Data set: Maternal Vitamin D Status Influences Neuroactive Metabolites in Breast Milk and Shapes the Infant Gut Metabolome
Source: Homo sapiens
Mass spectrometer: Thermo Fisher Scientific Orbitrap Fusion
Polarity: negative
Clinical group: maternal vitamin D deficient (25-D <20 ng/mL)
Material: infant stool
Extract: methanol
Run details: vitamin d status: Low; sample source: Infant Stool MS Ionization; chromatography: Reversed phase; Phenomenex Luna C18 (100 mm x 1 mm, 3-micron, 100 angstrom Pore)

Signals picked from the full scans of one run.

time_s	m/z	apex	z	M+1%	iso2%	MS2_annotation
691	195.0524	7.0e5	-	-	-
693	279.0847	1.6e5	1	12	-
693	115.0400	1.5e5	-	-	-
696	116.9285	3.4e5	-	-	-
697	117.0556	2.3e5	-	-	-
698	115.0400	2.0e5	1	6	-
700	116.9285	3.4e5	-	-	-
700	117.0556	8.9e5	-	-	-	C5H9O3-
703	117.0556	1.1e6	1	6	-	C5H9O3-
703	115.0400	2.0e5	-	-	-
703	324.0227	1.5e5	-	-	-
703	261.9782	1.4e5	1	8	3
703	158.0823	1.6e5	-	-	-
704	117.0557	1.1e6	1	6	1	C5H9O3-
705	116.9285	3.1e5	-	-	-
706	115.0400	1.4e5	-	-	-
710	259.1300	4.4e5	1	11	-
710	149.0277	3.4e5	1	6	4
711	158.0823	1.5e5	-	-	-
712	116.9285	3.6e5	-	-	-
713	149.0277	3.1e5	-	-	-
713	145.9307	1.5e5	-	-	-
713	145.0506	2.3e5	-	-	-	C6H9O4-
717	116.9284	3.6e5	-	-	-
717	207.9311	1.4e5	-	-	-
718	227.1038	2.9e5	1	11	-
718	145.9308	1.4e5	-	-	-
721	181.0506	2.6e6	1	9	1
721	116.9285	3.6e5	-	-	-
721	182.0539	2.7e5	1	4	-
721	325.9727	1.6e5	1	11	3
721	151.0401	1.6e5	-	-	-	C8H7O3-
726	158.0823	1.6e5	-	-	-
728	116.9284	3.9e5	-	-	-
729	145.9307	1.6e5	-	-	-
731	222.0772	2.3e5	1	12	-
733	158.0823	4.4e5	1	8	-
733	116.9284	3.8e5	-	-	-
739	116.9284	3.8e5	-	-	-
740	190.0543	2.2e5	-	-	-
742	145.9308	1.6e5	-	-	-
747	116.9285	3.8e5	-	-	-
749	158.0823	1.6e5	-	-	-
750	207.9312	1.7e5	-	-	-
752	116.9285	4.1e5	-	-	-
752	145.9307	1.7e5	-	-	-
754	158.0823	1.6e5	-	-	-
755	324.1562	1.4e5	1	18	-
758	145.9307	1.6e5	-	-	-
759	158.0823	1.5e5	-	-	-
760	116.9285	3.9e5	-	-	-
760	158.0823	1.7e5	-	-	-
763	188.0928	1.8e5	1	10	-	C8H14NO4-
766	235.9261	1.1e6	1	2	-
766	145.9307	1.6e5	1	3	-
768	116.9285	4.0e5	-	-	-
770	145.9307	1.6e5	-	-	-
771	158.0823	1.7e5	-	-	-
773	116.9285	3.9e5	-	-	-
775	427.2335	2.9e5	1	24	-
776	158.0823	1.6e5	-	-	-
776	145.9307	1.7e5	-	-	-
780	116.9285	3.9e5	-	-	-
782	116.9285	3.5e5	-	-	-
782	158.0823	1.7e5	-	-	-
788	158.0823	1.8e5	-	-	-
789	145.9307	1.6e5	-	-	-
791	116.9285	3.8e5	-	-	-
794	116.9285	3.7e5	-	-	-
795	338.1719	1.4e5	1	16	-
796	116.9285	3.6e5	-	-	-
798	145.9307	1.5e5	-	-	-
798	175.0975	1.3e5	-	-	-
803	116.9285	3.7e5	-	-	-
804	131.0713	8.7e5	1	5	-	C6H11O3-
805	158.0823	2.1e5	-	-	-
805	145.9307	1.4e5	-	-	-
806	116.9285	3.7e5	-	-	-
808	116.9284	3.6e5	-	-	-
808	121.0294	2.9e5	-	-	-
810	121.0294	9.5e5	-	-	-
810	145.9307	1.3e5	-	-	-
814	121.0294	1.2e6	1	7	-
814	172.0979	1.9e5	-	-	-
814	131.0713	2.1e6	1	6	1	C6H11O3-
814	275.9937	1.4e5	1	8	-
816	131.0713	2.0e6	1	7	1	C6H11O3-
817	172.0979	3.7e5	1	9	1
819	116.9285	3.6e5	-	-	-
822	116.9284	3.7e5	-	-	-
822	173.0819	3.1e5	1	8	1
823	145.9307	1.4e5	-	-	-
824	121.0294	1.4e5	-	-	-
826	116.9285	3.6e5	-	-	-
826	207.9311	1.3e5	-	-	-
829	183.0663	9.5e5	1	10	1
832	145.9307	1.3e5	-	-	-
834	190.9284	7.0e5	1	3	10
834	146.9386	4.1e5	1	2	2
834	336.8584	3.9e5	1	3	33
834	307.8558	2.1e5	1	3	14
838	145.9309	1.3e5	1	4	-
839	116.9284	3.7e5	-	-	-
839	145.9307	1.3e5	1	4	-
839	116.9285	3.7e5	-	-	-
843	158.0823	1.5e5	-	-	-
843	230.0129	7.0e5	-	-	-
846	166.0590	2.2e5	-	-	-
846	206.0822	2.4e5	1	13	-
847	309.9780	1.6e5	1	11	2
847	158.0823	1.6e5	-	-	-
848	147.0451	2.1e5	1	9	-
848	165.0557	3.2e6	1	10	1	3-phenyllactic acid, C9H10O3 [M-H]-
852	158.0823	1.6e5	-	-	-
854	116.9284	3.5e5	-	-	-
855	158.0822	1.6e5	-	-	-
856	245.0931	1.8e5	1	15	-
857	171.0662	1.5e5	-	-	-
859	204.0665	1.6e6	1	12	1	C11H10NO3-
863	158.0822	1.6e5	-	-	-
864	116.9285	3.4e5	-	-	-
868	158.0823	1.7e5	-	-	-
870	116.9284	3.6e5	-	-	-
870	511.2847	1.8e5	1	26	7
875	174.9561	1.9e5	-	-	-
877	129.0557	2.0e5	-	-	-
877	187.0976	6.8e5	1	10	-	C9H16O4 [M-H]-
878	260.0235	2.7e5	1	10	-
881	129.0557	3.6e5	-	-	-
883	129.0557	4.5e5	1	7	-
883	129.0556	4.8e5	1	6	-
885	129.0557	5.3e5	-	-	-
886	116.9285	3.3e5	-	-	-
886	158.0823	1.6e5	-	-	-
889	129.0557	6.6e5	1	7	1
889	239.1289	1.3e5	-	-	-
890	269.1032	1.4e5	-	-	-
891	144.0455	8.0e5	1	11	1	C9H6NO-
891	116.9284	3.4e5	-	-	-
893	144.0454	8.9e5	1	10	-	C9H6NO-
893	116.9285	3.1e5	-	-	-
897	158.0823	1.7e5	-	-	-
901	116.9285	3.4e5	-	-	-
905	129.0557	5.1e5	-	-	-
905	507.2599	1.5e5	1	32	8
910	116.9284	3.4e5	-	-	-
911	129.0557	1.1e6	1	7	1
913	129.0557	1.1e6	1	7	-
917	469.2806	1.4e6	1	30	-	C25H41O8-
917	423.2749	3.8e5	1	25	3
920	116.9284	3.2e5	-	-	-
927	116.9284	3.4e5	-	-	-
929	201.1133	3.7e5	-	-	-	C10H17O4-
935	116.9285	3.5e5	-	-	-
936	267.1603	2.6e5	1	16	-
937	158.0823	1.6e5	-	-	-
937	129.0557	1.3e5	-	-	-
945	430.2808	4.5e5	1	24	-
945	241.1809	1.3e5	-	-	-
954	158.0823	1.6e5	-	-	-
957	469.2806	6.4e5	1	29	4	C25H41O8-
966	507.2600	1.6e5	1	29	7
973	583.3118	3.1e5	1	32	7
979	407.2800	1.9e5	1	24	4
980	215.1288	3.2e5	1	11	-
981	453.2857	1.1e6	1	28	4
983	499.3276	5.8e5	1	31	5
989	469.2806	2.1e5	1	29	-	C25H41O8-
992	536.3230	2.9e5	1	32	6
995	509.2756	2.3e5	1	30	6
997	513.3433	1.3e5	-	-	-
1000	168.9894	7.7e5	-	-	-
1000	508.3280	1.7e5	-	-	-
1005	158.0823	1.6e5	-	-	-
1006	468.1302	3.5e5	-	-	-
1007	352.0278	2.3e5	-	-	-
1009	276.0005	3.0e5	-	-	-
1010	453.2856	3.7e5	1	27	-
1012	513.3433	1.4e5	-	-	-
1015	116.9285	3.1e5	-	-	-
1019	387.1141	1.4e5	-	-	-
1028	229.1445	2.4e5	1	13	-
1029	451.2700	1.9e5	1	28	-
1036	453.2857	2.0e5	1	33	-
1037	158.0823	1.6e5	-	-	-
1038	168.9894	8.1e5	-	-	-
1041	116.9284	3.2e5	-	-	-
1045	627.3745	2.4e5	1	35	8
1053	553.3384	4.9e5	1	34	6
1053	453.2856	1.2e6	1	27	4
1057	483.3326	6.0e5	1	30	5
1061	116.9285	3.2e5	-	-	-
1064	158.0823	1.5e5	-	-	-
1065	116.9284	3.3e5	-	-	-
1066	168.9894	8.0e5	-	-	-
1068	116.9285	3.0e5	-	-	-
1078	453.2858	1.1e7	1	28	5
1078	407.2800	3.9e6	1	27	4
1078	243.1602	3.2e5	1	13	-
1078	443.2570	2.4e5	1	26	33
1078	475.2676	2.0e5	-	-	-
1078	552.2029	1.6e5	1	36	11
1088	497.3484	1.6e5	-	-	-
1098	116.9284	3.4e5	-	-	-
1099	158.0823	1.5e5	-	-	-
1103	158.0823	1.6e5	-	-	-
1104	331.2487	1.4e5	-	-	-
1107	235.9261	5.9e5	-	-	-
1119	168.9894	8.1e5	-	-	-
1120	116.9284	3.5e5	-	-	-
1124	158.0823	1.7e5	-	-	-
1126	235.9261	5.6e5	-	-	-
1130	241.1445	1.3e5	-	-	-
1131	293.1758	2.1e5	1	19	-
1133	158.0823	1.5e5	-	-	-
1134	385.1687	1.6e5	1	20	5
1138	445.1900	2.4e5	-	-	-
1139	158.0823	1.5e5	-	-	-
1140	116.9284	3.5e5	-	-	-
1145	116.9284	3.7e5	-	-	-
1145	537.3434	2.6e5	-	-	-
1160	158.0823	1.5e5	-	-	-
1161	116.9284	3.7e5	-	-	-
1166	420.2502	3.0e6	1	23	3
1166	374.2445	4.4e5	1	22	2
1167	158.0823	1.4e5	-	-	-
1173	116.9285	3.7e5	-	-	-
1181	158.0823	1.4e5	-	-	-
1184	158.0823	1.4e5	-	-	-
1185	116.9285	3.8e5	-	-	-
1192	116.9284	3.8e5	-	-	-
1195	293.1759	6.0e5	1	17	2
1195	158.0823	1.5e5	-	-	-
1197	116.9285	3.8e5	-	-	-
1199	116.9284	3.8e5	-	-	-
1200	158.0823	1.4e5	-	-	-
1201	116.9284	3.8e5	-	-	-
1208	158.0823	1.4e5	-	-	-
1209	168.9894	1.3e6	-	-	-
1209	212.9792	1.2e6	1	5	-
1209	116.9284	3.8e5	-	-	-
1213	116.9285	3.8e5	-	-	-
1213	437.2907	1.5e6	1	28	4	C25H41O6-
1217	116.9285	3.9e5	-	-	-
1223	116.9284	4.1e5	-	-	-
1233	116.9284	4.1e5	-	-	-
1235	158.0823	1.4e5	-	-	-
1238	158.0823	1.4e5	-	-	-
1242	116.9284	3.9e5	-	-	-
1246	116.9285	4.0e5	-	-	-
1247	116.9285	3.8e5	-	-	-
1249	116.9284	4.0e5	-	-	-
1252	158.0823	1.5e5	-	-	-
1254	116.9284	4.1e5	-	-	-
1258	116.9284	4.2e5	-	-	-
1259	168.9894	8.0e5	-	-	-
1262	158.0823	1.5e5	-	-	-
1263	116.9285	4.1e5	-	-	-
1269	158.0823	1.4e5	-	-	-
1271	158.0823	1.4e5	-	-	-
1272	116.9284	4.1e5	-	-	-
1274	158.0823	1.4e5	-	-	-
1277	158.0823	1.4e5	-	-	-
1279	116.9285	4.3e5	-	-	-
1283	158.0823	1.4e5	-	-	-
1284	116.9285	4.0e5	-	-	-
1289	116.9285	4.3e5	-	-	-
1298	116.9284	4.3e5	-	-	-
1311	158.0823	1.4e5	-	-	-
1312	168.9894	7.9e5	-	-	-
1312	277.1445	2.4e5	-	-	-
1315	158.0823	1.4e5	-	-	-
1322	540.3308	7.3e5	1	30	4
1323	116.9285	4.3e5	-	-	-
1325	158.0823	1.3e5	-	-	-
1328	116.9285	4.4e5	-	-	-
1331	158.0822	1.3e5	-	-	-
1334	271.2280	7.1e5	1	18	1
1334	116.9285	4.4e5	-	-	-
1337	207.1026	1.9e5	-	-	-
1339	207.1026	2.2e5	1	13	-
1344	116.9285	4.6e5	-	-	-
1352	116.9285	4.0e5	-	-	-
1353	168.9894	7.5e5	-	-	-
1353	158.0823	1.4e5	-	-	-
1357	116.9284	4.5e5	-	-	-
1361	158.0823	1.3e5	-	-	-
1365	116.9284	4.6e5	-	-	-
1367	158.0823	1.5e5	-	-	-
1370	116.9284	4.7e5	-	-	-
1373	116.9285	4.6e5	-	-	-
1380	158.0823	1.3e5	-	-	-
1382	168.9894	7.7e5	-	-	-
1382	158.0823	1.4e5	-	-	-
1384	116.9284	4.7e5	-	-	-
1392	116.9284	4.8e5	-	-	-
1394	116.9285	4.4e5	-	-	-
1399	158.0823	1.4e5	-	-	-
1401	116.9284	4.8e5	-	-	-
1407	116.9284	4.7e5	-	-	-
1407	297.2433	4.3e5	-	-	-
1414	285.2435	2.2e5	1	19	2
1415	116.9285	4.8e5	-	-	-
1420	116.9284	4.7e5	-	-	-
1430	462.9631	1.2e6	1	10	-
1430	418.9731	2.1e5	-	-	-
1434	116.9284	4.9e5	-	-	-
1439	116.9284	4.8e5	-	-	-
1441	116.9284	5.0e5	-	-	-
1446	116.9285	4.5e5	-	-	-
1450	116.9285	4.5e5	-	-	-
1452	116.9284	4.8e5	-	-	-
1459	168.9894	6.9e5	-	-	-
1462	116.9284	5.1e5	-	-	-
1467	116.9284	4.8e5	-	-	-
1470	168.9894	6.9e5	-	-	-
1472	116.9284	4.8e5	-	-	-
1474	116.9284	4.7e5	-	-	-
1476	250.1449	1.5e5	-	-	-
1479	568.3614	4.0e5	1	28	5	LPC 18:0, C26H54NO7P [M+HCOO]-
1480	116.9285	4.8e5	-	-	-
1484	116.9284	4.7e5	-	-	-
1487	367.2461	1.9e5	1	20	-
1491	399.1841	3.2e5	1	20	2
1491	621.5071	1.4e5	1	38	10
1492	299.2591	1.6e7	1	20	2
1492	599.5253	3.9e6	1	39	9
1492	335.2356	3.1e5	-	-	-
1498	116.9285	3.8e5	-	-	-
1512	116.9284	4.7e5	-	-	-
1514	116.9285	4.2e5	-	-	-
1514	168.9894	6.8e5	-	-	-
1518	116.9285	4.5e5	-	-	-
1523	411.1844	3.0e5	1	22	5
1525	116.9284	4.7e5	-	-	-
1534	116.9284	4.8e5	-	-	-
1537	116.9285	4.7e5	-	-	-
1539	116.9285	4.3e5	-	-	-
1542	116.9284	4.5e5	-	-	-
1549	116.9284	4.7e5	-	-	-
1553	116.9284	4.7e5	-	-	-
1555	168.9894	7.1e5	-	-	-
1568	116.9285	4.4e5	-	-	-
1579	168.9894	6.9e5	-	-	-
1580	116.9284	4.3e5	-	-	-
1585	116.9285	3.8e5	-	-	-
1597	116.9285	4.0e5	-	-	-
1603	116.9284	4.0e5	-	-	-
1606	168.9894	6.1e5	-	-	-
1619	116.9284	3.6e5	-	-	-
1628	168.9894	5.2e5	-	-	-
1631	116.9285	3.2e5	-	-	-
1634	116.9284	3.1e5	-	-	-
1635	116.9285	3.3e5	-	-	-
1636	116.9284	3.1e5	-	-	-
1640	116.9284	3.3e5	-	-	-
1641	168.9894	5.3e5	-	-	-
1650	116.9284	2.9e5	-	-	-
1652	168.9894	5.0e5	-	-	-
1654	116.9284	2.8e5	-	-	-
1657	116.9285	2.7e5	-	-	-
1666	116.9285	2.7e5	-	-	-
1667	116.9284	2.6e5	-	-	-
1675	116.9285	2.3e5	-	-	-
1681	168.9894	4.8e5	-	-	-
1692	116.9284	2.0e5	-	-	-
1699	116.9284	1.9e5	-	-	-
1706	168.9894	4.7e5	-	-	-
1706	144.9234	1.4e5	-	-	-
1708	116.9285	1.9e5	-	-	-
1709	116.9284	2.0e5	-	-	-
1716	115.9206	1.3e5	-	-	-
1719	116.9284	1.6e5	-	-	-
1724	116.9284	1.5e5	-	-	-
1727	144.9234	1.4e5	-	-	-
1727	115.9206	1.3e5	-	-	-
1731	115.9206	1.3e5	-	-	-
1734	115.9206	1.5e5	-	-	-
1736	144.9234	1.3e5	-	-	-
1736	116.9284	1.6e5	-	-	-
1736	115.9206	1.4e5	-	-	-
1739	115.9206	1.4e5	-	-	-
1740	115.9206	1.5e5	-	-	-
1742	116.9284	1.6e5	-	-	-
1743	115.9206	1.4e5	-	-	-
1747	116.9284	1.4e5	-	-	-
1751	116.9284	1.3e5	-	-	-
1751	144.9234	1.7e5	-	-	-
1751	100.9335	1.4e5	-	-	-
1753	116.9284	1.5e5	-	-	-
1754	134.8945	1.8e5	-	-	-
1754	115.9206	1.5e5	-	-	-
1757	134.8946	2.2e5	-	-	-
1757	100.9335	1.4e5	-	-	-
1757	355.1579	8.0e5	1	13	-
1757	144.9234	1.7e5	-	-	-
1759	134.8946	1.7e5	-	-	-
1764	115.9207	1.4e5	-	-	-
1765	134.8946	2.4e5	-	-	-
1765	116.9284	1.8e5	-	-	-
